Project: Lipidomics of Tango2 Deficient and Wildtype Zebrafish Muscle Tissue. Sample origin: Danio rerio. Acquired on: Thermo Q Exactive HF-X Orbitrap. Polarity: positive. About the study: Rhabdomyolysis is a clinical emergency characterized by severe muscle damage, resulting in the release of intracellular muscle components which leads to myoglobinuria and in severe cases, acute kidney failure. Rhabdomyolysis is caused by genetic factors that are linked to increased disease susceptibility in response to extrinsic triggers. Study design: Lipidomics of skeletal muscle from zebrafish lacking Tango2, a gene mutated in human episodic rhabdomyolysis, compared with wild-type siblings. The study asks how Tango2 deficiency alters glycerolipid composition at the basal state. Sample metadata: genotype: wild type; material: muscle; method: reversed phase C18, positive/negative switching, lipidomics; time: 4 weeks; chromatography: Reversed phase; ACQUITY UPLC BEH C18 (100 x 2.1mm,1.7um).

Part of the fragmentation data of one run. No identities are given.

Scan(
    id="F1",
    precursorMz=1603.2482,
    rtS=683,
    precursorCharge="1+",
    msms=[(125.0002, 4), (184.0736, 100), (185.0771, 6), (198.0891, 2), (788.6174, 3), (789.6233, 2), (814.6356, 2), (815.6385, 2)]
)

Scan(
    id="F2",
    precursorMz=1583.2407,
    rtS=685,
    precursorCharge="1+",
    msms=[(109.1015, 6), (125.0002, 5), (131.0084, 10), (184.0736, 64), (185.0771, 6), (198.0893, 27), (451.2805, 21), (452.2849, 6), (453.2933, 7), (504.3456, 11), (505.3461, 4), (506.3614, 10), (510.3568, 11), (605.5516, 94), (606.5549, 64), (611.5600, 54), (612.5623, 35), (735.5529, 30), (736.5552, 21), (794.6257, 100), (795.6291, 91), (1583.2495, 6)]
)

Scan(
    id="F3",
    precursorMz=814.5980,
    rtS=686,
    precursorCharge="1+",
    msms=[(60.0814, 1), (86.0971, 6), (125.0005, 3), (184.0736, 100), (389.3051, 1)]
)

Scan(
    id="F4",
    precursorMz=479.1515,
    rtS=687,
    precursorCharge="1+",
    msms=[(97.0112, 100), (215.6051, 1), (479.1526, 7)]
)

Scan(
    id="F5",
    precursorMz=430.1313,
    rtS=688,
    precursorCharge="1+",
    msms=[(97.0112, 100), (430.1322, 7)]
)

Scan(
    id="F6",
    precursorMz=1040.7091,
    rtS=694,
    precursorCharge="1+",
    msms=[(79.0548, 2), (81.0706, 2), (86.0970, 22), (91.0546, 2), (95.0861, 1), (105.0705, 2), (107.0860, 1), (117.0701, 1), (119.0859, 1), (131.0862, 2), (146.9820, 38), (513.2402, 2), (653.3961, 1), (703.4303, 1), (835.6589, 7), (857.6432, 100), (858.6468, 2), (981.6349, 13), (1040.7003, 4)]
)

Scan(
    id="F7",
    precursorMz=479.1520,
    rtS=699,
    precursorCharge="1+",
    msms=[(97.0112, 100), (215.6066, 2), (479.1517, 8)]
)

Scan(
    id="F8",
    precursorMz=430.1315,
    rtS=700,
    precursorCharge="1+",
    msms=[(97.0112, 100), (430.1320, 6)]
)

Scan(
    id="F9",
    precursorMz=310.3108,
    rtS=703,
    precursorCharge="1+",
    msms=[(217.2217, 1), (310.3101, 100)]
)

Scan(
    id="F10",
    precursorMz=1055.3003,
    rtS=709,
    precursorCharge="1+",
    msms=[(73.0475, 66), (91.0581, 29), (149.0453, 39), (167.0557, 50), (221.0845, 29), (225.0431, 48), (226.0436, 11), (239.0954, 74), (240.0964, 21), (281.0508, 17), (285.0104, 37), (286.0098, 11), (299.0621, 100), (300.0624, 38), (344.9756, 16), (355.0703, 77), (356.0717, 39), (359.0292, 63), (360.0302, 33), (415.0362, 17), (416.0367, 11), (429.0867, 11)]
)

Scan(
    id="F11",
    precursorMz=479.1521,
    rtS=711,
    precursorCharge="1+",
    msms=[(97.0112, 100), (215.5826, 1), (215.6192, 2), (479.1522, 7)]
)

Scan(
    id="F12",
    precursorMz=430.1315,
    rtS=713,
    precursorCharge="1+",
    msms=[(97.0112, 100), (215.9574, 1), (430.1321, 6)]
)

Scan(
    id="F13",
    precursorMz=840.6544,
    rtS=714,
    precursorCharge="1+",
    msms=[(60.9290, 1), (86.0970, 1), (117.1178, 1), (184.0737, 24), (214.9815, 1), (215.0170, 1), (215.0370, 5), (215.0582, 5), (215.0810, 1), (215.1122, 1), (227.9306, 1), (346.7207, 1), (502.3326, 3), (655.5590, 1), (660.5889, 1), (678.6047, 2), (789.8610, 1), (840.6550, 100)]
)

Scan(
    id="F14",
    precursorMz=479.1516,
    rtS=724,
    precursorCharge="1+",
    msms=[(97.0112, 100), (479.1520, 8)]
)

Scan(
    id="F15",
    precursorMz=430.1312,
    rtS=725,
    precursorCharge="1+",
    msms=[(97.0112, 100), (430.1314, 6)]
)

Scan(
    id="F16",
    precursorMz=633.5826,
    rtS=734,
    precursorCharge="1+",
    msms=[(55.0550, 19), (57.0706, 70), (67.0549, 35), (69.0706, 46), (71.0862, 59), (81.0706, 56), (83.0861, 52), (85.1018, 40), (93.0704, 8), (95.0861, 76), (97.1017, 46), (107.0860, 8), (109.1016, 48), (111.1174, 20), (121.1015, 21), (123.1171, 24), (135.1173, 15), (137.1328, 8), (149.1325, 11), (214.9868, 10), (215.0276, 9), (633.5883, 100)]
)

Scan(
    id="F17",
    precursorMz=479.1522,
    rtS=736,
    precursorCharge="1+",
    msms=[(97.0112, 100), (479.1523, 8)]
)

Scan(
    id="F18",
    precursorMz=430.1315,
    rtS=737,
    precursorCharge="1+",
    msms=[(97.0112, 100), (430.1315, 6)]
)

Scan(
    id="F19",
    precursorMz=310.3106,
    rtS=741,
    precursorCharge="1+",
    msms=[(310.3100, 100)]
)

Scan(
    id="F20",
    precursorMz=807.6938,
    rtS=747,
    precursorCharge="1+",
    msms=[(60.9381, 2), (67.0549, 2), (71.0737, 2), (81.0705, 2), (83.0862, 3), (86.0970, 29), (95.0862, 3), (125.0001, 2), (131.0086, 2), (184.0736, 69), (185.0772, 8), (264.2690, 3), (278.2829, 4), (279.2879, 2), (301.6835, 3), (378.3740, 4), (594.6171, 22), (600.6108, 9), (618.6172, 3), (624.6274, 100), (748.6199, 56), (807.6843, 14)]
)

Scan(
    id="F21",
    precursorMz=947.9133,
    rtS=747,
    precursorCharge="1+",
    msms=[(67.0551, 2), (69.0706, 3), (81.0706, 2), (83.0861, 3), (86.0970, 4), (93.0702, 2), (95.0862, 4), (100.1126, 33), (109.1015, 2), (117.1390, 5), (125.0003, 3), (184.0737, 48), (185.0767, 5), (331.2644, 10), (332.2672, 2), (364.3575, 24), (381.3843, 100), (383.4001, 4), (384.3257, 3), (645.6302, 82), (647.6423, 6), (703.3784, 2)]
)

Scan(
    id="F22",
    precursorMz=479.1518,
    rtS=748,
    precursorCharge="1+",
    msms=[(97.0112, 100), (479.1515, 7)]
)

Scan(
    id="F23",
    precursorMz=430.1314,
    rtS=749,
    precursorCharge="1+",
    msms=[(97.0112, 100), (430.1318, 6)]
)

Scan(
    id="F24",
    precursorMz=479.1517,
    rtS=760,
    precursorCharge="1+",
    msms=[(97.0112, 100), (479.1522, 7)]
)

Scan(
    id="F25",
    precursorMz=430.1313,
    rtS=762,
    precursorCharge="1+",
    msms=[(97.0112, 100), (430.1315, 6)]
)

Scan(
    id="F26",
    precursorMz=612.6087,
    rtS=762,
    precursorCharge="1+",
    msms=[(82.0656, 1), (236.2368, 1), (264.2689, 100), (612.6094, 8)]
)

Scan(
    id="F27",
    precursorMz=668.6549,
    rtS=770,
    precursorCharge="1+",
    msms=[(60.0451, 76), (67.0548, 6), (71.0860, 7), (81.0705, 11), (95.0862, 11), (105.0702, 22), (106.0738, 6), (278.2847, 33), (279.2691, 8), (280.3004, 9), (296.2950, 45), (298.3099, 11), (314.3057, 42), (332.3154, 14), (354.3729, 15), (384.3275, 6), (385.3286, 14), (386.3418, 17), (387.3452, 26), (632.6378, 19), (650.6453, 92), (668.6532, 100)]
)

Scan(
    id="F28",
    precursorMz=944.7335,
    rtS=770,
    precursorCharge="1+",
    msms=[(74.0607, 100), (74.0971, 2), (81.0706, 2), (83.0865, 1), (95.0860, 1), (184.0739, 3), (703.1190, 2)]
)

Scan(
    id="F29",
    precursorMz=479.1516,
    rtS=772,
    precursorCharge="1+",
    msms=[(97.0112, 100), (479.1519, 8)]
)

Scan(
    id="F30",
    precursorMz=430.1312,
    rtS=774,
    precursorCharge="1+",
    msms=[(97.0112, 100), (430.1311, 6)]
)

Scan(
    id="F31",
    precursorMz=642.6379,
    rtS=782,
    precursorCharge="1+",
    msms=[(60.9354, 1), (594.6166, 5), (624.6278, 5), (642.6379, 100)]
)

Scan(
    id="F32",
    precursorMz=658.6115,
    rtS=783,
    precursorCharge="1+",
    msms=[(60.9345, 1), (71.0857, 1), (89.0605, 1), (95.0859, 1), (264.2703, 1), (278.2855, 2), (292.2989, 1), (658.6113, 100)]
)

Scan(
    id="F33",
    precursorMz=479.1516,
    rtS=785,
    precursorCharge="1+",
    msms=[(97.0112, 100), (479.1523, 8)]
)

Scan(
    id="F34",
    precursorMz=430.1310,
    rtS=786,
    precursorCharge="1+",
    msms=[(97.0112, 100), (430.1317, 6)]
)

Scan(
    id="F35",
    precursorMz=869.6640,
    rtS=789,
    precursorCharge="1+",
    msms=[(60.9378, 2), (67.0548, 3), (69.0704, 2), (79.0547, 2), (81.0704, 3), (83.0861, 2), (86.0971, 6), (93.0700, 2), (95.0861, 3), (107.0860, 2), (109.1015, 2), (121.1013, 3), (123.1168, 2), (124.9998, 3), (184.0735, 100), (569.4572, 2), (589.4176, 2), (591.4373, 5), (593.4581, 2), (617.4557, 2), (619.4649, 2), (869.6637, 31)]
)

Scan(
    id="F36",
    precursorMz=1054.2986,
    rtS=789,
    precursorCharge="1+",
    msms=[(73.0475, 42), (91.0579, 32), (149.0451, 25), (167.0557, 44), (184.0737, 7), (221.0846, 26), (225.0432, 43), (227.0229, 5), (239.0952, 65), (281.0513, 12), (285.0098, 31), (295.1039, 4), (299.0620, 100), (341.0192, 10), (344.9762, 16), (355.0701, 79), (359.0289, 64), (373.0817, 5), (400.9847, 5), (415.0381, 21), (418.9952, 10), (429.0896, 13)]
)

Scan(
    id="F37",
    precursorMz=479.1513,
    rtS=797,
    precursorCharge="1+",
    msms=[(97.0112, 100), (479.1512, 8)]
)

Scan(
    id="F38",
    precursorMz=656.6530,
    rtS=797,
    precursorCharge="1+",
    msms=[(217.9783, 1), (608.6339, 4), (638.6431, 5), (656.6538, 100)]
)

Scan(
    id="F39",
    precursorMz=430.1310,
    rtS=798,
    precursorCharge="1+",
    msms=[(97.0112, 100), (430.1313, 6)]
)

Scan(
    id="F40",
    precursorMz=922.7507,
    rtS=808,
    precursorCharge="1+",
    msms=[(67.0552, 4), (74.0608, 100), (74.0968, 2), (81.0704, 3), (91.0551, 2), (93.0703, 3), (95.0863, 3), (100.1124, 3), (109.1017, 4), (121.1020, 4), (123.1174, 2), (184.0742, 2), (594.4554, 2), (598.4947, 3), (618.4638, 2), (619.4733, 4), (620.4716, 5), (642.4600, 3), (643.4718, 2), (644.4737, 8), (702.5691, 2), (702.6937, 3)]
)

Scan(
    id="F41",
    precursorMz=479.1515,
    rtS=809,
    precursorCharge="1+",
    msms=[(97.0112, 100), (215.5821, 1), (215.6189, 1), (479.1518, 7)]
)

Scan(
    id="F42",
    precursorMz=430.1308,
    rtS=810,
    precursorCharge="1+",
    msms=[(97.0112, 100), (430.1319, 6)]
)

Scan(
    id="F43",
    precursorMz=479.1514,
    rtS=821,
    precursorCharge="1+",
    msms=[(97.0112, 100), (479.1514, 7)]
)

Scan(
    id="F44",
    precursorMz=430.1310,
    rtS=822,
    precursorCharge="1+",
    msms=[(97.0112, 100), (215.0400, 3), (430.1321, 6)]
)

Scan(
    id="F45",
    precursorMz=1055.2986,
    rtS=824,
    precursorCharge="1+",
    msms=[(73.0475, 58), (91.0580, 34), (149.0449, 33), (167.0556, 42), (215.2584, 12), (221.0851, 30), (225.0433, 44), (226.0441, 10), (239.0952, 72), (240.0961, 18), (281.0508, 13), (285.0096, 32), (286.0111, 11), (299.0621, 100), (300.0627, 35), (344.9773, 16), (355.0702, 72), (356.0705, 41), (359.0291, 58), (360.0287, 24), (415.0352, 18), (416.0372, 10)]
)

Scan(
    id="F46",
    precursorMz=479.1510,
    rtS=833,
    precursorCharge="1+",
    msms=[(97.0112, 100), (215.6218, 1), (479.1518, 8)]
)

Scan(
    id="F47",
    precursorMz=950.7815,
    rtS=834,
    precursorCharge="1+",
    msms=[(67.0550, 4), (74.0607, 100), (74.0971, 3), (81.0703, 3), (83.0861, 2), (91.0548, 2), (93.0704, 3), (95.0860, 4), (100.1128, 5), (109.1016, 2), (207.2121, 2), (351.2324, 3), (353.0954, 2), (462.2629, 2), (599.5020, 2), (600.5111, 4), (621.4830, 4), (622.4904, 6), (648.5092, 2), (669.4907, 3), (670.4916, 8), (672.5068, 2)]
)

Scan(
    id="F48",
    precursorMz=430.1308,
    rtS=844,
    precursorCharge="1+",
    msms=[(97.0112, 100), (215.9400, 2), (430.1318, 5)]
)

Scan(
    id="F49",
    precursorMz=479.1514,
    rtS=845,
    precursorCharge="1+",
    msms=[(97.0112, 100), (215.6124, 2), (479.1521, 7)]
)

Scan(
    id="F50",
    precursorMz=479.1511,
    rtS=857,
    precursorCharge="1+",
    msms=[(97.0112, 100), (215.2191, 2), (479.1524, 7)]
)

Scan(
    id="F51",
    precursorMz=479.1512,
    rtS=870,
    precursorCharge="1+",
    msms=[(97.0112, 100), (479.1516, 7)]
)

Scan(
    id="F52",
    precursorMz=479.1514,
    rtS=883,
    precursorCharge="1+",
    msms=[(97.0111, 100), (215.6154, 2), (479.1520, 7)]
)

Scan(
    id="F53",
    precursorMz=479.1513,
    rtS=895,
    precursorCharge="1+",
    msms=[(97.0112, 100), (215.2669, 1), (479.1516, 8)]
)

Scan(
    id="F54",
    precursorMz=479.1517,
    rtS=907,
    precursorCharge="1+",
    msms=[(97.0112, 100), (215.6125, 2), (479.1519, 8)]
)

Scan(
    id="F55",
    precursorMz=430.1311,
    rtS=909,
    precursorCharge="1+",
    msms=[(97.0112, 100), (430.1316, 6)]
)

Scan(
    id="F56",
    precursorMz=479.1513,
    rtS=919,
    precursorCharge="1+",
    msms=[(97.0112, 100), (479.1523, 6)]
)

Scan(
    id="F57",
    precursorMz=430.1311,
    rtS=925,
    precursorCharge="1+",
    msms=[(97.0112, 100), (215.9520, 3), (430.1314, 6)]
)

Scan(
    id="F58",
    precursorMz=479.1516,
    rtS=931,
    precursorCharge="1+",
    msms=[(97.0112, 100), (215.6074, 1), (479.1520, 8)]
)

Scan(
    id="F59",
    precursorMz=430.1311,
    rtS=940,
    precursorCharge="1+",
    msms=[(97.0112, 100), (215.0329, 3), (430.1318, 6)]
)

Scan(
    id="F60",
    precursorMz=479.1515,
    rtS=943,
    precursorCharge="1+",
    msms=[(97.0112, 100), (479.1520, 6)]
)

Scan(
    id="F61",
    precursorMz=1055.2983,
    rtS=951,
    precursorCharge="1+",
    msms=[(73.0475, 67), (91.0580, 35), (149.0450, 41), (167.0556, 51), (221.0844, 32), (225.0427, 51), (226.0434, 10), (239.0952, 83), (240.0961, 18), (281.0504, 16), (285.0099, 33), (286.0105, 11), (299.0619, 100), (300.0628, 32), (344.9772, 14), (355.0703, 76), (356.0705, 40), (359.0287, 59), (360.0303, 31), (415.0389, 17), (416.0395, 12), (429.0885, 11)]
)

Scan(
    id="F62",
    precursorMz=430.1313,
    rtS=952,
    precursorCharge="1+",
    msms=[(97.0112, 100), (215.0014, 1), (215.0269, 4), (360.0299, 1), (430.1314, 7)]
)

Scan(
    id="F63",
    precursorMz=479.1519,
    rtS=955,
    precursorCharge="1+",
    msms=[(97.0112, 100), (215.2573, 2), (479.1526, 7)]
)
